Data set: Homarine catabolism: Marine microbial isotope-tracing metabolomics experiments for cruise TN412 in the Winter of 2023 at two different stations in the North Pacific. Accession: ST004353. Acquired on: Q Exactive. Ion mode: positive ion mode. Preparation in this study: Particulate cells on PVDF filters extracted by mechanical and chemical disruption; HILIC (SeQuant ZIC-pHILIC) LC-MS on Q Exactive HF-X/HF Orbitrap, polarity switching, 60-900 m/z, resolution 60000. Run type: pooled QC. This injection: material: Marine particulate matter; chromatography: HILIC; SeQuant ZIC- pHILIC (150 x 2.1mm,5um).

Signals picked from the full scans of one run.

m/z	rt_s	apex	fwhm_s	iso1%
212.033	1448	2.1e5	8	-
433.883	1448	1.7e5	8	-
72.081	1448	1.6e5	15	-
129.031	1448	1.2e5	10	-
159.031	1451	2.0e5	40	-
100.076	1452	1.9e5	99	-
624.331	1454	2.4e5	10	-
102.975	1454	1.8e5	11	-
635.323	1454	1.6e5	7	-
129.062	1454	1.4e5	13	-
832.814	1455	2.2e5	9	-
874.305	1456	2.2e5	7	-
593.807	1456	1.6e5	7	-
100.076	1458	1.5e5	8	-
877.750	1460	2.3e5	10	-
253.932	1460	1.6e5	24	-
834.287	1464	2.2e5	5	-
157.084	1465	1.8e5	18	-
689.775	1465	1.7e5	6	-
780.837	1466	2.1e5	18	-
529.859	1466	2.1e5	14	-
213.939	1466	1.8e5	14	-
637.797	1467	2.0e5	11	-
659.778	1467	1.9e5	13	-
456.366	1468	2.2e5	8	-
635.321	1468	1.9e5	12	-
302.906	1468	1.8e5	6	-
185.115	1470	2.4e5	22	-
251.945	1470	2.2e5	11	-
886.765	1470	2.2e5	8	-
604.321	1470	2.1e5	8	-
624.831	1470	1.8e5	10	-
253.932	1473	1.7e5	14	-
359.922	1474	2.3e5	9	-
436.357	1474	2.1e5	6	-
433.883	1477	2.1e5	10	-
308.886	1479	1.5e5	13	-
464.844	1479	2.1e5	7	-
118.087	1479	1.5e5	13	-
113.116	1479	1.5e5	24	-
77.039	1480	1.7e5	25	-
268.893	1483	2.1e5	17	-
112.980	1483	1.5e5	11	-
444.855	1483	6.3e4	7	-
484.896	1484	1.0e5	9	-
228.934	1485	9.6e4	9	-
169.980	1485	5.9e4	3	-
137.984	1485	4.9e4	13	-
194.085	1487	4.3e4	12	-
180.964	1488	1.4e5	14	-
122.970	1488	7.9e4	9	-
123.007	1488	4.5e4	11	-
414.850	1488	3.8e4	8	-
162.929	1489	2.4e5	17	-
64.017	1489	1.9e5	6	-
104.071	1489	1.7e5	21	-
206.943	1489	2.8e4	5	-
98.991	1490	4.9e4	9	-
609.833	1490	3.2e4	4	-
735.806	1490	2.6e4	5	-
87.092	1491	1.6e5	8	-
96.958	1491	1.5e5	20	-
111.092	1491	1.2e5	12	-
97.077	1491	7.7e4	12	-
113.108	1491	5.5e4	12	-
268.015	1491	4.7e4	5	-
629.843	1491	4.4e4	5	-
109.076	1491	3.8e4	5	-
76.076	1491	3.8e4	10	-
112.062	1491	3.7e4	11	-
75.064	1491	3.4e4	9	-
272.970	1491	2.7e4	9	-
98.072	1492	2.2e5	23	-
124.041	1492	1.4e5	13	-
126.103	1492	7.0e4	9	-
80.980	1492	5.8e4	11	-
239.139	1492	5.7e4	12	-
122.072	1492	5.3e4	13	-
83.536	1492	4.5e4	8	-
126.066	1492	4.2e4	10	-
651.825	1492	3.7e4	5	-
268.902	1492	3.7e4	12	-
224.913	1492	3.6e4	9	-
808.798	1492	3.5e4	5	-
777.796	1492	3.4e4	5	-
598.843	1492	3.4e4	5	-
90.056	1492	3.3e4	9	-
819.788	1492	3.2e4	5	-
99.532	1492	3.1e4	8	-
138.066	1492	2.8e4	10	-
140.017	1492	2.7e4	9	-
91.051	1492	2.4e4	7	-
103.087	1493	1.9e5	8	-
171.113	1493	1.4e5	21	-
119.082	1493	1.3e5	8	-
87.056	1493	9.6e4	11	-
76.040	1493	8.7e4	9	-
228.910	1493	7.6e4	9	-
252.890	1493	5.0e4	9	-
648.822	1493	4.9e4	7	-
123.067	1493	4.6e4	10	-
732.803	1493	4.3e4	5	-
102.014	1493	4.3e4	9	-
564.839	1493	4.2e4	8	-
480.857	1493	4.2e4	8	-
640.834	1493	3.8e4	5	-
103.051	1493	3.1e4	11	-
143.030	1493	3.0e4	7	-
130.061	1493	3.0e4	9	-
502.814	1493	2.9e4	5	-
766.808	1493	2.5e4	5	-
94.930	1493	1.9e5	4	-
396.849	1493	6.4e4	7	-
396.875	1493	6.4e4	8	-
816.785	1493	4.3e4	4	-
462.820	1493	3.9e4	7	-
97.008	1493	3.4e4	9	-
356.856	1494	1.2e5	12	-
164.067	1494	1.2e5	12	-
334.874	1494	9.7e4	9	-
312.892	1494	9.6e4	9	-
143.040	1494	8.8e4	10	-
542.858	1494	5.8e4	9	-
418.857	1494	4.4e4	7	-
86.084	1494	4.2e4	11	-
502.839	1494	3.6e4	6	-
91.543	1494	3.2e4	9	-
186.918	1494	3.1e4	10	-
93.022	1495	2.2e5	23	-
125.038	1495	1.5e5	12	-
242.910	1495	7.5e4	5	-
166.046	1495	5.7e4	9	-
412.823	1495	4.1e4	4	-
478.795	1495	4.1e4	4	-
580.813	1495	2.7e4	7	-
80.954	1496	1.4e5	6	-
202.918	1496	1.1e5	5	13
139.018	1496	1.0e5	12	-
136.946	1496	5.4e4	4	-
116.002	1496	4.6e4	8	-
244.884	1496	3.9e4	4	-
496.831	1496	3.0e4	4	-
156.946	1496	2.6e4	4	-
79.018	1496	2.6e4	9	-
190.107	1496	2.5e4	9	-
